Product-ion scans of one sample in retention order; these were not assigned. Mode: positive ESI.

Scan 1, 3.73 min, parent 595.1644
593.3281;18, 592.3245;74,
591.3210;9, 468.2436;8,
467.2349;6, 419.1360;4,
345.1732;15, 344.1715;79,
343.1680;100, 269.1316;4,
225.1379;5, 211.1251;7,
210.1160;3, 164.0730;6

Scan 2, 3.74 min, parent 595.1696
593.3280;21, 592.3240;85,
591.3215;7, 468.2458;4,
467.2379;6, 419.1349;7,
346.1762;3, 345.1765;15,
344.1700;94, 343.1678;100,
225.1369;3, 211.1256;5,
180.1029;5, 164.0718;9

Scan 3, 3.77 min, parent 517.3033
498.3039;15, 482.2745;7,
481.2832;12, 480.2829;26,
464.2715;15, 463.2802;16,
462.2729;100, 337.2560;23,
227.1454;9, 183.1171;8,
173.1347;7, 171.1206;7,
134.1015;7, 126.0223;24

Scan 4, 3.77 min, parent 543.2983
543.3028;100, 528.3751;43,
510.3200;49, 492.3204;54,
422.4629;36, 421.2404;43,
419.2262;83, 298.1772;48,
297.1533;37, 296.2098;39,
225.1383;34, 200.1641;40,
156.0793;100, 110.0714;41

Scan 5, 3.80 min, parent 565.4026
565.3962;100, 563.3619;20,
563.2029;16, 562.2740;13,
550.3623;11, 546.0694;15,
465.8662;10, 337.1126;12,
279.1081;9, 237.1789;10,
227.0748;11, 183.0666;14,
121.1048;11, 86.0958;18

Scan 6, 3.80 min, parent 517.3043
498.2847;13, 481.2799;12,
480.2815;48, 463.2661;13,
462.2701;100, 364.0264;12,
338.2633;13, 337.2590;23,
246.0702;13, 227.1824;16,
213.1656;14, 183.1184;15,
157.0947;13, 126.0241;10

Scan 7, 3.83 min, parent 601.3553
598.3509;11, 505.4000;15,
504.3841;12, 503.3903;100,
486.3799;16, 485.3826;13,
357.1881;45, 345.1570;11,
299.1337;19, 193.7870;14,
180.1040;33, 161.1361;11,
129.1042;15, 119.0920;14

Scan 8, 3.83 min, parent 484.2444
484.2452;22, 482.2314;15,
467.2318;14, 359.1614;100,
341.1517;19, 337.1190;29,
337.0637;13, 331.1676;28,
299.2326;13, 299.1384;15,
271.2039;13, 211.8581;12,
205.9932;14, 153.0709;14

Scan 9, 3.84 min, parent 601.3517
584.2647;12, 504.3904;20,
503.4770;14, 503.3841;100,
485.3720;39, 480.2211;17,
366.1953;10, 358.2017;11,
357.1924;28, 299.1397;14,
255.1156;12, 196.0585;10,
182.0816;17, 180.1033;11

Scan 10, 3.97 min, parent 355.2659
355.2681;100, 353.2470;15,
330.6566;15, 330.1546;22,
321.1552;15, 295.2446;13,
245.1554;15, 222.0856;15,
173.1337;18, 159.1159;15,
147.1134;19, 119.0872;15,
115.0518;13, 95.0841;18

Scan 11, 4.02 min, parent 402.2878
402.2884;100, 347.1033;10,
343.9976;10, 343.2397;9,
339.6754;14, 326.9990;14,
326.1699;11, 256.9747;12,
209.1343;12, 180.0850;10,
163.1499;10, 142.0514;10,
122.0647;12, 85.0193;9

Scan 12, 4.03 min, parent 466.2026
466.2008;100, 464.2829;12,
452.1728;12, 406.1807;16,
406.1627;14, 397.3160;21,
344.1722;15, 319.1559;12,
285.1179;12, 275.2073;13,
227.1089;11, 209.1130;18,
145.0481;13, 143.1053;11

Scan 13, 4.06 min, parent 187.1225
187.1227;100, 182.1262;4,
181.9400;7, 180.9771;8,
172.0175;6, 164.0058;9,
163.9383;4, 163.1080;9,
163.0527;7, 160.0098;9,
143.9987;6, 142.1219;6,
125.0600;8, 107.0415;5

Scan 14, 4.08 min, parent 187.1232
187.1227;100, 181.9488;11,
180.0118;8, 169.0927;4,
147.0597;7, 142.9135;4,
129.0605;7, 127.0578;7,
119.9791;5, 118.0664;4,
102.9688;4, 95.0846;5,
85.0255;5, 84.9605;4

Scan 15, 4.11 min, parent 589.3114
589.3072;46, 587.2894;22,
467.2397;6, 466.2349;13,
465.2276;10, 464.2212;24,
462.2044;4, 415.2040;5,
348.2141;6, 346.1961;13,
344.1705;23, 343.1683;100,
333.1850;5, 164.0720;5

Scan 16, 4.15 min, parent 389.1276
389.1252;100, 387.3036;9,
387.1746;44, 374.1156;8,
360.0856;15, 359.0800;96,
344.0546;9, 343.1159;7,
341.0732;9, 340.2278;7,
316.0632;7, 287.0609;7,
211.0261;9, 183.0332;8

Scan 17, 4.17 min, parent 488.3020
488.3008;100, 486.2951;4,
470.2933;6, 439.3088;4,
413.2707;10, 397.3161;5,
322.7944;5, 287.0432;4,
202.0574;4, 199.1541;6,
184.0726;4, 177.0922;4,
174.0918;4, 99.9535;5

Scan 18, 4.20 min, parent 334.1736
334.1738;34, 325.1700;62,
324.1411;26, 255.1819;24,
246.1610;69, 209.0013;24,
193.0849;20, 191.0032;19,
190.0881;20, 174.9817;24,
150.0581;34, 149.0624;100,
102.0586;19, 95.0850;23

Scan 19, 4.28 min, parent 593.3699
591.3220;61, 591.2532;4,
590.3043;7, 467.2415;4,
466.2372;7, 347.1980;4,
344.1723;27, 343.1680;100,
303.1722;5, 180.1024;4,
177.1128;8, 133.0877;6,
89.0604;15, 80.0563;4

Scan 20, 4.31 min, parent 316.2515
316.2507;48, 300.9285;7,
276.9928;8, 256.1515;7,
253.0861;7, 223.1205;8,
222.7607;6, 209.0979;6,
184.9136;7, 149.0609;100,
131.0485;12, 113.0640;6,
85.0265;31, 81.0697;7

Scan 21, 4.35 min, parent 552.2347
530.2166;27, 529.2185;100,
512.2160;10, 511.2060;34,
494.1996;6, 493.1962;12,
449.2607;9, 431.2525;20,
414.2405;21, 413.2412;52,
396.2307;10, 395.2317;29,
269.1101;7, 89.0611;7

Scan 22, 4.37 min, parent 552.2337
531.2135;8, 530.2262;27,
529.2168;100, 512.2095;7,
511.2064;28, 494.1990;5,
493.1978;23, 454.2722;5,
432.2483;11, 431.2511;19,
414.2434;13, 413.2390;50,
395.2301;21, 251.0975;6

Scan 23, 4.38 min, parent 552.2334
531.2164;12, 530.2205;31,
529.2189;100, 512.2064;8,
511.2076;36, 494.1895;11,
493.1935;24, 449.2643;5,
431.2501;21, 414.2417;12,
413.2404;48, 396.2328;8,
395.2322;25, 121.1037;6

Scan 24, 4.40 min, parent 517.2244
517.2264;65, 383.3601;5,
358.2812;6, 357.2848;12,
304.1280;4, 303.1709;6,
302.1826;4, 206.0782;5,
175.0854;4, 168.1039;4,
160.9520;13, 142.9400;100,
121.1019;4, 80.0546;7

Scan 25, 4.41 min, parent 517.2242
517.2211;29, 515.3069;7,
514.2214;5, 497.2267;4,
412.0303;4, 357.2804;10,
340.2782;5, 247.1723;4,
213.0840;4, 179.0924;5,
160.9495;13, 155.1051;8,
142.9397;100, 133.0867;7

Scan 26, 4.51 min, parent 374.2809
374.2823;11, 356.2709;32,
355.2666;100, 337.2546;5,
254.2058;7, 245.1559;7,
239.1823;12, 213.1665;8,
199.1499;10, 185.1345;6,
171.1190;5, 159.1186;7,
145.1024;8, 119.0871;5

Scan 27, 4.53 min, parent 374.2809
374.2811;10, 356.2701;31,
355.2671;100, 337.2564;6,
273.1876;4, 254.2065;6,
245.1563;8, 239.1822;11,
227.1815;4, 213.1663;6,
199.1505;6, 185.1346;4,
159.1186;6, 145.1028;6

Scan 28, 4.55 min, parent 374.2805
374.2806;10, 357.2740;4,
356.2699;31, 355.2671;100,
337.2560;5, 273.1877;4,
254.2053;7, 245.1556;7,
239.1816;10, 227.1819;4,
213.1661;7, 199.1504;5,
159.1185;6, 145.1027;6

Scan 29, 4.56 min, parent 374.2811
374.2814;10, 357.2728;4,
356.2691;30, 355.2669;100,
337.2562;6, 273.1881;4,
254.2056;6, 245.1554;7,
239.1826;10, 227.1823;5,
213.1666;6, 199.1513;5,
159.1189;6, 145.1034;5

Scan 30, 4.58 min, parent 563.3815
563.3822;100, 561.2793;5,
515.2331;2, 507.2175;2,
495.7925;2, 484.2720;2,
441.9625;2, 373.2895;2,
355.2669;2, 337.1038;2,
322.1283;3, 210.1172;2,
205.0209;2, 195.0610;2

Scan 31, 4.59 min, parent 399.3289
399.3332;60, 382.3332;40,
381.3209;100, 365.3267;12,
271.2087;16, 255.2139;15,
253.1988;28, 237.1684;13,
213.1705;21, 202.1755;14,
190.0923;13, 162.0924;15,
127.1083;11, 109.0985;21

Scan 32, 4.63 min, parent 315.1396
303.1780;10, 303.1441;12,
301.1526;15, 258.0692;15,
254.1246;8, 240.0563;28,
223.0495;10, 222.0483;13,
209.1060;9, 180.1023;41,
178.0537;8, 149.0629;100,
124.0782;8, 105.0356;14

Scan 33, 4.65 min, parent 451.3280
433.3205;16, 432.3118;18,
417.3373;11, 415.3055;43,
414.3044;100, 399.3275;10,
381.3248;11, 340.2764;8,
339.2696;17, 321.2587;7,
201.1669;16, 175.1532;8,
161.1340;16, 149.1339;8

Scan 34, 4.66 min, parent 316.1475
303.1741;39, 258.0601;17,
254.0774;12, 240.0544;29,
222.0437;11, 206.0459;8,
196.0685;20, 180.1055;100,
157.0628;10, 149.0623;82,
138.0939;15, 124.0776;29,
121.0884;19, 85.0295;11

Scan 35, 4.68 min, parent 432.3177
430.3246;100, 417.3364;40,
414.2980;83, 399.3122;50,
345.3850;24, 339.2662;37,
321.2681;27, 315.1351;23,
295.2455;29, 201.1671;35,
177.1308;49, 166.0783;29,
135.1160;26, 121.1051;34

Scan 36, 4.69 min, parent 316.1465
303.1747;14, 301.1765;9,
242.0769;9, 240.0572;29,
222.0435;7, 196.0684;7,
181.1142;8, 180.1055;52,
163.1203;8, 150.0630;18,
149.0614;100, 138.0878;11,
124.9538;8, 86.0334;7

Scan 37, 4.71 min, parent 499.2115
497.3241;23, 496.1469;9,
479.2975;8, 367.1791;12,
357.2857;15, 356.2882;9,
345.1754;9, 321.2647;12,
227.0472;10, 180.1040;21,
147.1095;9, 142.9397;100,
142.8928;9, 133.0975;11

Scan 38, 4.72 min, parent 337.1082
337.1076;100, 324.1429;6,
303.1761;8, 289.6969;4,
240.0560;6, 234.0534;3,
230.8592;3, 222.0422;6,
209.0818;3, 207.1220;3,
180.1052;19, 133.1068;4,
97.1024;4, 89.0647;4

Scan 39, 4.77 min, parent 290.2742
290.2712;100, 242.9099;10,
242.2452;13, 235.2106;8,
235.1344;7, 232.9252;10,
224.0500;7, 220.9366;9,
203.0909;8, 135.1175;7,
129.0598;12, 124.0845;12,
122.0849;17, 121.0997;8

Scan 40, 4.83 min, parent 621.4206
621.4253;100, 558.0231;15,
540.0099;33, 477.9951;23,
476.0034;12, 413.9807;17,
393.9749;21, 331.9560;15,
329.9615;14, 290.9313;12,
287.9516;16, 247.9379;15,
245.9375;26, 243.9430;16

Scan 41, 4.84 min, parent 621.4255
621.4249;100, 558.0182;9,
540.0120;26, 477.9889;8,
475.9944;9, 413.9813;7,
393.9713;11, 331.9531;8,
289.9478;6, 287.9569;7,
267.9478;7, 245.9406;13,
243.9440;6, 212.9163;7

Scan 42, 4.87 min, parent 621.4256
621.4225;100, 558.0241;4,
540.0030;8, 478.0001;6,
455.9915;5, 393.9715;5,
349.9679;4, 333.9531;5,
331.9591;5, 247.9371;5,
246.9214;4, 245.9419;12,
243.9423;5, 204.9763;4

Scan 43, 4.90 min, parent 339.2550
339.2549;100, 337.2050;3,
337.1078;72, 321.2557;3,
319.8670;4, 307.1479;3,
306.6740;7, 244.1273;2,
223.0932;2, 189.1030;3,
178.1228;4, 162.1110;3,
118.0011;3, 81.0743;3

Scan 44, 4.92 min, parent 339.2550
339.2552;100, 337.1087;39,
337.0364;3, 306.6646;2,
283.7208;3, 242.1983;2,
218.9550;2, 159.0529;2,
135.1002;2, 126.0253;2,
119.0859;2, 85.0315;2,
83.0869;3, 77.0056;2

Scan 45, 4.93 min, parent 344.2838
344.2814;72, 342.3025;10,
342.2720;11, 327.1820;8,
325.2485;10, 308.1697;15,
286.2183;8, 285.2019;20,
283.2064;8, 257.9992;10,
251.0142;7, 163.0798;30,
122.0344;8, 85.0285;100

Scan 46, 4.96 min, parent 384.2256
384.2241;65, 382.3020;100,
382.1950;54, 365.3363;53,
331.1425;44, 263.2030;46,
261.9567;48, 239.0168;44,
237.1046;42, 183.1764;62,
175.0164;43, 139.0031;48,
136.0687;48, 132.0147;53

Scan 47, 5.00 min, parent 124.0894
124.0870;100, 95.0499;6,
83.0605;14, 80.0599;8

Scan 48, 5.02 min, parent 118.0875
118.0867;100, 94.9452;3

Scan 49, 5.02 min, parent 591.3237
591.3207;54, 589.2946;31,
468.2485;12, 466.2284;7,
464.2218;13, 346.1867;6,
345.1814;7, 344.1729;31,
343.1706;100, 303.1783;13,
269.1364;7, 211.1270;7,
180.1002;8, 122.0593;9

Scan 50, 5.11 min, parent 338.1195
335.2233;61, 319.2379;48,
319.2088;52, 287.1265;52,
282.1504;54, 273.1056;41,
251.1143;100, 241.0435;43,
232.2034;43, 232.1360;44,
194.9914;43, 169.1046;43,
142.0274;44, 126.0249;46

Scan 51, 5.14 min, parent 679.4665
679.4677;100, 632.2897;2,
606.4107;2, 591.0703;2,
571.3193;2, 554.2880;2,
553.3380;1, 501.3317;2,
484.2420;1, 447.2857;1,
312.8512;1, 285.1184;1,
260.2446;1, 133.0868;1

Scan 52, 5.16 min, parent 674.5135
674.5128;100, 671.4167;30,
468.6975;22, 465.3579;27,
426.3389;22, 391.1355;25,
385.1393;25, 370.8714;25,
358.2945;22, 357.2664;34,
280.0615;22, 175.1372;28,
173.1243;25, 117.0908;25

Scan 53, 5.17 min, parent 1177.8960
787.6074;4, 786.6030;13,
785.6002;26, 376.2962;2,
375.2941;9, 359.2896;3,
358.2865;25, 357.2832;100,
339.2736;3, 275.2046;2,
215.1825;2, 175.1511;2

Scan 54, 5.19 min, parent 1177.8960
787.6073;4, 786.6031;15,
785.6001;29, 376.2969;2,
375.2938;9, 359.2898;3,
358.2865;26, 357.2833;100,
339.2731;4, 275.2037;2,
215.1824;2

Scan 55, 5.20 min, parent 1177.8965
787.6093;5, 786.6024;18,
785.5989;31, 376.2997;2,
375.2927;10, 359.2906;3,
358.2868;24, 357.2831;100,
339.2728;4

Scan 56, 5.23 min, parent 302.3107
302.3122;100, 289.9931;7,
285.2908;7, 260.0640;8,
255.1335;8, 213.1875;9,
208.1185;7, 207.1794;7,
197.1182;9, 188.0535;7,
185.1391;9, 109.0985;10,
106.0845;7, 83.0872;8

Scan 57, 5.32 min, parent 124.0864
124.0886;100, 108.0507;4,
107.0609;6, 101.9915;7,
97.0461;5, 84.9630;6,
84.0454;6, 82.0571;5

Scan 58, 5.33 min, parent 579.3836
562.3731;21, 561.3731;100,
545.3752;14, 544.3677;21,
543.3676;81, 370.3275;15,
369.3201;52, 367.3419;24,
351.3062;26, 255.2143;13,
205.1001;32, 189.0748;12,
188.0709;45, 177.1307;12

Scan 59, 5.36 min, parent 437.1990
437.2029;100, 418.0789;7,
386.4599;7, 299.2666;6,
288.0190;8, 287.2057;9,
267.0751;8, 235.1318;7,
162.1045;9, 161.1281;6,
159.0071;8, 147.1205;7,
145.0853;6, 85.0239;8

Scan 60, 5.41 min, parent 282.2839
282.2840;100, 271.1832;8,
264.2705;8, 252.2748;14,
247.2337;11, 177.0242;8,
175.9987;10, 170.9654;8,
162.1109;11, 161.1416;9,
107.0876;8, 97.0669;9,
90.9733;8, 85.0139;8

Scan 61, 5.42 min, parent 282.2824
282.2831;100, 269.0156;6,
264.2719;13, 252.2660;8,
228.0927;7, 204.0032;6,
200.1259;6, 191.0342;8,
177.0264;7, 167.1042;6,
167.0344;6, 138.1281;5,
135.1176;6, 97.0664;7

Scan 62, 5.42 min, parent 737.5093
737.5094;100, 734.5687;2,
705.1445;2, 679.0063;1,
659.6301;2, 597.1975;2,
491.2083;2, 478.3401;2,
421.2411;1, 389.0070;2,
308.0502;2, 279.1092;1,
166.0931;2, 128.0672;2

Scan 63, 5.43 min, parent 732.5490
732.5568;100, 715.5222;21,
657.5023;20, 472.1834;21,
469.9178;21, 448.3016;24,
437.2040;22, 431.2536;20,
323.1522;25, 304.9067;20,
291.2176;26, 233.1776;31,
175.1297;29, 117.0919;40

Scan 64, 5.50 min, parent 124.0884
124.0873;100, 96.0230;3,
95.0823;3, 79.0461;3

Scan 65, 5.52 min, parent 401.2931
401.2917;100, 399.3098;32,
384.3411;12, 383.3351;38,
358.1599;10, 256.1530;17,
232.1824;10, 229.1978;18,
168.0459;10, 147.1194;19,
133.1072;20, 133.0621;35,
124.0742;10, 93.0725;10

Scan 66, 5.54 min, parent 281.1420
264.2745;51, 263.2442;26,
258.1869;32, 252.2726;100,
232.1335;30, 219.0237;32,
214.9897;26, 153.9467;29,
133.0651;100, 123.1030;48,
116.9992;27, 111.1205;25,
110.0937;27, 107.0848;65

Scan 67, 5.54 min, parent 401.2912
401.2928;100, 399.3116;20,
399.2792;8, 352.0078;8,
336.1451;7, 331.1668;6,
326.9382;8, 301.7049;6,
287.0906;7, 190.9597;6,
133.0609;17, 127.1111;6,
120.0677;7, 115.0887;5

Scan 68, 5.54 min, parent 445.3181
445.3171;100, 390.0971;10,
327.3129;12, 327.0659;10,
308.0541;9, 299.1556;9,
267.0555;13, 197.0223;13,
165.0884;20, 151.0173;10,
133.0682;10, 100.9941;12,
87.9795;11, 85.0276;10

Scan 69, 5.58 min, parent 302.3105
302.3100;38, 300.2945;6,
285.3035;6, 284.2966;19,
283.2852;31, 282.2826;100,
282.2251;4, 264.2740;4,
255.2911;4, 254.2886;8,
253.2761;8, 252.2719;14,
123.1189;3, 86.0603;2

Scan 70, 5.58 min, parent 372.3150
372.3172;100, 370.3766;7,
370.3270;6, 370.2913;21,
370.2112;19, 340.2063;10,
330.9596;6, 309.9577;6,
251.8849;6, 227.9314;7,
187.0930;6, 123.0234;6,
93.0682;9, 85.0293;53

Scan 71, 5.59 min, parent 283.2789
264.2742;60, 259.0524;23,
254.2847;29, 252.2690;100,
243.1192;24, 226.9734;27,
225.1229;30, 191.0597;18,
182.1974;26, 159.9679;22,
135.0894;34, 108.0569;18,
97.1027;42, 81.0698;18

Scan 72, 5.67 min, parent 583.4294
583.4304;100, 462.2104;12,
356.9480;12, 348.2108;15,
347.2149;34, 343.1765;15,
333.2005;13, 329.2047;77,
312.2043;12, 311.1949;36,
293.1785;21, 208.0637;45,
162.0606;16, 147.1249;12

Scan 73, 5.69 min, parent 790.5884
790.5927;78, 787.6116;17,
656.2756;15, 551.4726;16,
463.2271;14, 445.1528;15,
415.2225;18, 233.1733;19,
184.0744;100, 158.1258;15,
148.0361;15, 117.0903;17,
86.1023;18, 84.0822;16

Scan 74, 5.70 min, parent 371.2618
355.2490;17, 337.0107;15,
327.0211;14, 318.1268;17,
311.1917;22, 296.1504;17,
288.9913;14, 268.2728;14,
235.1713;23, 135.0845;14,
132.0817;15, 132.0132;15,
131.0908;14, 85.0270;100

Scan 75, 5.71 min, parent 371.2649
371.2652;72, 369.2026;17,
355.2646;17, 347.2074;21,
311.1916;33, 256.0899;17,
248.0920;19, 240.2847;20,
211.2146;19, 175.1502;24,
159.1187;18, 144.1045;23,
135.1200;20, 85.0288;100

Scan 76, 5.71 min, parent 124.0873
124.0882;100, 82.0649;5

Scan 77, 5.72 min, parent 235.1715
235.1730;100, 213.0010;6,
193.1326;5, 191.1094;9,
187.0791;5, 179.1108;20,
177.0301;13, 176.9544;6,
175.1021;6, 172.9543;6,
153.0357;8, 130.0823;7,
123.0466;7, 81.0502;7

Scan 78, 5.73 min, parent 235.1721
235.1726;100, 194.9855;8,
192.8543;8, 181.1033;6,
180.0861;6, 179.1124;17,
151.0962;8, 134.0638;7,
126.0381;6, 114.9503;5,
97.0255;8

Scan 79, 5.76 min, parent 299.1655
299.1660;100, 284.2993;6,
283.2858;13, 282.2831;59,
279.2354;6, 264.2933;6,
222.2032;4, 187.0742;4,
178.0377;4, 162.1080;4,
119.0934;5, 110.1061;4,
109.1049;5, 107.1264;4

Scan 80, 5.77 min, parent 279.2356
279.2333;100, 261.2257;9,
243.2153;11, 236.1057;8,
181.1224;9, 179.1451;9,
163.1483;12, 163.1147;16,
161.1368;10, 159.0127;11,
151.1495;10, 149.1303;10,
119.0862;13, 95.0843;17

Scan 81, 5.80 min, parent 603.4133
603.4146;100, 572.0273;10,
562.8773;11, 540.2811;9,
526.2623;9, 515.3065;12,
453.3564;9, 341.3103;44,
340.2740;9, 338.9335;12,
299.1469;23, 287.0121;9,
218.0500;9, 168.1133;10

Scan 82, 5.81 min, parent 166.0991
166.0975;100, 162.0070;7,
150.0667;12, 125.0690;10,
124.0891;65, 121.0885;8,
107.0626;8, 84.9597;17,
81.0467;10

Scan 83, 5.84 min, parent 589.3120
589.3080;39, 587.2894;27,
587.2017;10, 467.2504;7,
464.2187;11, 404.2036;8,
344.1644;13, 343.1698;100,
301.1558;52, 300.1407;6,
299.1425;30, 289.1533;7,
224.1369;8, 180.1000;13

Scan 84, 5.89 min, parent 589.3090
589.3060;47, 587.2961;15,
466.2263;14, 465.2368;16,
344.1699;33, 343.1697;100,
303.1743;27, 302.1630;24,
301.1579;72, 300.1492;17,
299.1455;60, 273.1632;23,
271.1435;17, 180.1044;46

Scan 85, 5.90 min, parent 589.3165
589.3081;66, 467.2356;12,
466.2362;12, 465.2219;11,
344.1699;12, 343.1689;100,
304.1796;10, 303.1670;18,
302.1620;28, 301.1597;75,
300.1423;14, 299.1435;50,
273.1688;10, 180.1044;55

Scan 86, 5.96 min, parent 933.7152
637.4672;9, 636.4669;38,
635.4610;100, 374.2351;3,
373.2302;9, 357.2254;2,
356.2237;18, 355.2199;100,
343.2262;21, 338.2115;8,
337.2099;41, 319.1981;5,
261.1029;7, 243.0932;3

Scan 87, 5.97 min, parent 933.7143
637.4686;10, 636.4667;40,
635.4620;100, 373.2307;9,
357.2192;3, 356.2227;19,
355.2194;90, 343.2266;17,
338.2127;9, 337.2100;49,
319.1971;9, 261.1038;10,
243.0945;5

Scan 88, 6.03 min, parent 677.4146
677.4171;100, 632.4031;12,
589.8060;10, 577.2968;10,
536.5497;9, 535.4777;12,
520.5236;11, 379.2187;9,
366.1552;10, 343.1678;9,
295.3327;9, 239.2334;10,
203.1411;11, 201.1319;9

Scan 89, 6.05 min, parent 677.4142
677.4148;100, 631.4233;15,
576.3221;10, 574.3723;10,
539.5260;13, 538.5202;25,
536.5471;12, 535.4810;15,
495.0134;11, 471.2908;10,
399.1677;12, 268.9931;10,
88.0472;14, 82.9474;11

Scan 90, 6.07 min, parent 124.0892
124.0878;100, 84.0440;5

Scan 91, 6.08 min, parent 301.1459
301.1457;100, 283.2982;7,
282.2845;12, 277.1286;7,
236.0817;6, 194.9123;5,
191.1585;5, 169.0900;5,
161.1146;5, 151.1163;5,
150.0584;5, 144.0995;4,
121.1042;6, 113.0645;4

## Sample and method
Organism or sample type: Homo sapiens
MS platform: impact
Material: feces
Extract: ethanol-water (9:1)
Method: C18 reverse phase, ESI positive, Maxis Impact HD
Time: day 6
Clinical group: healthy
Project: Malawi Legume Study
MassIVE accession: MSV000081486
